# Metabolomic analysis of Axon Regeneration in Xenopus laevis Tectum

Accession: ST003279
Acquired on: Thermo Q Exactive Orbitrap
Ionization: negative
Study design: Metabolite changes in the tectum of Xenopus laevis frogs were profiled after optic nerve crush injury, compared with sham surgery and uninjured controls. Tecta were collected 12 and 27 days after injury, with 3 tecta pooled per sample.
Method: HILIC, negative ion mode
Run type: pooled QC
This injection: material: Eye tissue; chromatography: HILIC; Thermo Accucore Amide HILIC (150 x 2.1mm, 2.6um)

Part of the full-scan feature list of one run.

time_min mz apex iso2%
8.07 158.990 3.3e3 -
8.07 87.730 6.7e2 -
8.10 87.729 6.8e2 -
8.15 128.959 3.9e3 -
8.18 134.864 5.7e3 -
8.18 134.865 4.1e3 -
8.18 180.899 2.0e3 -
8.18 87.726 5.1e2 -
8.20 102.956 9.6e3 -
8.20 92.927 3.5e3 -
8.20 104.953 2.8e3 -
8.23 87.721 6.8e2 -
8.23 162.841 4.7e2 -
8.31 134.864 1.1e4 -
8.33 102.956 1.5e4 -
8.33 82.971 1.4e4 -
8.33 235.084 5.8e3 -
8.33 104.953 5.3e3 -
8.33 92.927 5.0e3 -
8.33 218.093 4.4e3 -
8.33 189.931 2.8e3 -
8.33 146.965 2.5e3 -
8.33 789.515 8.7e2 -
8.33 136.909 6.1e2 -
8.33 196.072 6.0e2 -
8.33 157.011 5.4e2 -
8.33 87.727 5.2e2 -
8.36 208.064 1.6e4 -
8.36 128.959 7.6e3 -
8.36 170.870 7.5e3 -
8.36 170.944 5.7e3 -
8.36 210.061 5.1e3 -
8.36 158.846 5.0e3 -
8.36 136.862 4.6e3 -
8.36 174.955 4.0e3 -
8.36 238.932 3.8e3 -
8.36 129.975 3.3e3 -
8.36 180.899 2.9e3 -
8.36 119.946 2.4e3 -
8.36 286.081 2.1e3 -
8.36 146.938 1.6e3 -
8.36 135.970 1.5e3 -
8.36 182.896 1.2e3 -
8.36 138.859 1.0e3 -
8.36 142.995 9.3e2 -
8.36 257.819 8.1e2 -
8.36 232.915 8.1e2 -
8.36 87.724 7.0e2 -
8.36 286.862 5.3e2 -
8.39 130.957 8.3e2 -
8.39 236.096 4.5e2 -
8.39 250.112 4.3e2 -
8.41 87.724 9.8e2 -
8.46 208.934 4.5e3 -
8.46 127.000 3.3e3 -
8.46 298.888 6.6e2 -
8.46 325.907 3.9e2 -
8.49 789.503 6.5e2 -
8.57 102.956 1.6e4 -
8.57 105.018 1.2e4 -
8.57 132.867 1.0e4 -
8.57 92.927 5.6e3 -
8.57 94.924 3.3e3 -
8.57 89.023 2.3e3 -
8.57 75.007 1.4e3 -
8.57 90.979 7.6e2 -
8.57 635.901 5.2e2 -
8.59 96.959 3.0e3 -
8.59 94.989 9.7e2 -
8.59 68.994 6.9e2 -
8.65 248.961 2.0e4 -
8.65 134.865 1.8e4 -
8.65 190.928 1.6e4 -
8.65 158.846 1.6e4 -
8.65 208.934 1.5e4 -
8.65 128.959 1.3e4 -
8.65 235.084 1.3e4 -
8.65 160.843 1.2e4 -
8.65 136.862 1.1e4 -
8.65 174.955 1.1e4 -
8.65 172.867 1.1e4 -
8.65 238.932 9.3e3 -
8.65 129.975 7.7e3 -
8.65 127.000 7.6e3 -
8.65 218.093 7.3e3 -
8.65 316.948 7.1e3 -
8.65 119.946 7.0e3 -
8.65 210.931 6.4e3 -
8.65 187.860 5.8e3 -
8.65 160.915 5.6e3 -
8.65 172.941 5.0e3 -
8.65 204.944 4.7e3 -
8.65 228.903 4.7e3 -
8.65 136.861 4.6e3 -
8.65 256.050 4.3e3 -
8.65 242.944 4.2e3 -
8.65 196.947 4.1e3 -
8.65 264.935 3.9e3 -
8.65 158.990 3.8e3 -
8.65 286.081 3.8e3 -
8.65 248.887 3.8e3 -
8.65 194.988 3.4e3 -
8.65 421.227 3.4e3 -
8.65 105.959 3.3e3 -
8.65 306.920 3.2e3 -
8.65 240.929 3.2e3 -
8.65 168.836 3.1e3 -
8.65 384.936 3.0e3 -
8.65 167.931 3.0e3 -
8.65 126.880 2.9e3 -
8.65 119.034 2.8e3 -
8.65 154.918 2.7e3 -
8.65 150.886 2.7e3 -
8.65 158.978 2.6e3 -
8.65 159.844 2.5e3 -
8.65 137.008 2.5e3 -
8.65 262.976 2.5e3 -
8.65 257.919 2.4e3 -
8.65 330.964 2.3e3 -
8.65 247.890 2.0e3 -
8.65 220.871 1.9e3 -
8.65 152.883 1.9e3 -
8.65 374.907 1.8e3 -
8.65 130.957 1.8e3 -
8.65 296.891 1.8e3 -
8.65 182.022 1.7e3 -
8.65 381.160 1.6e3 -
8.65 195.810 1.6e3 -
8.65 200.119 1.6e3 -
8.65 148.007 1.5e3 -
8.65 140.912 1.5e3 -
8.65 212.979 1.4e3 -
8.65 142.909 1.2e3 -
8.65 222.906 1.0e3 -
8.65 142.995 9.7e2 -
8.65 186.918 8.5e2 -
8.65 206.013 7.8e2 -
8.65 87.721 5.8e2 -
8.67 180.899 7.4e3 -
8.67 146.965 4.0e3 -
8.67 332.922 2.3e3 -
8.67 244.985 1.6e3 -
8.67 205.839 1.5e3 -
8.67 162.841 1.2e3 -
8.67 87.722 6.8e2 -
8.72 789.532 8.3e2 -
8.83 102.956 3.1e3 -
8.83 105.018 3.0e3 -
8.83 158.978 1.6e3 -
8.88 87.729 4.7e2 -
8.93 158.978 8.1e3 -
8.93 82.971 6.6e3 -
8.93 208.934 3.7e3 -
8.93 129.975 2.3e3 -
8.93 172.993 2.0e3 -
8.93 244.096 6.7e2 -
8.93 789.520 6.2e2 -
8.95 114.989 1.1e3 -
8.95 308.970 7.1e2 -
8.95 720.296 4.2e2 -
8.98 208.064 2.0e4 30
8.98 132.867 1.4e4 -
8.98 128.959 8.6e3 -
8.98 134.864 8.0e3 -
8.98 158.846 7.5e3 -
8.98 172.867 6.6e3 -
8.98 174.955 6.2e3 -
8.98 235.084 5.9e3 -
8.98 127.000 4.9e3 -
8.98 316.948 4.2e3 -
8.98 136.862 4.0e3 -
8.98 119.946 3.7e3 -
8.98 126.880 2.2e3 -
8.98 264.935 2.2e3 -
8.98 160.915 1.7e3 -
8.98 216.937 1.6e3 -
8.98 286.081 1.5e3 -
8.98 159.844 1.5e3 -
8.98 121.943 1.4e3 -
8.98 218.963 1.4e3 -
8.98 105.959 1.3e3 -
8.98 164.927 1.3e3 -
8.98 130.956 1.2e3 -
8.98 240.929 1.2e3 -
8.98 197.963 1.0e3 -
8.98 254.906 9.6e2 -
8.98 150.941 8.2e2 -
8.98 232.935 7.8e2 -
8.98 150.886 7.4e2 -
8.98 140.912 7.0e2 -
8.98 452.923 6.8e2 -
8.98 381.161 6.5e2 -
8.98 232.915 6.4e2 -
8.98 142.981 5.5e2 -
8.98 142.974 5.3e2 -
8.98 219.097 4.4e2 -
8.98 235.926 4.2e2 -
8.98 322.893 4.0e2 -
9.01 190.928 1.0e4 -
9.01 134.864 9.4e3 -
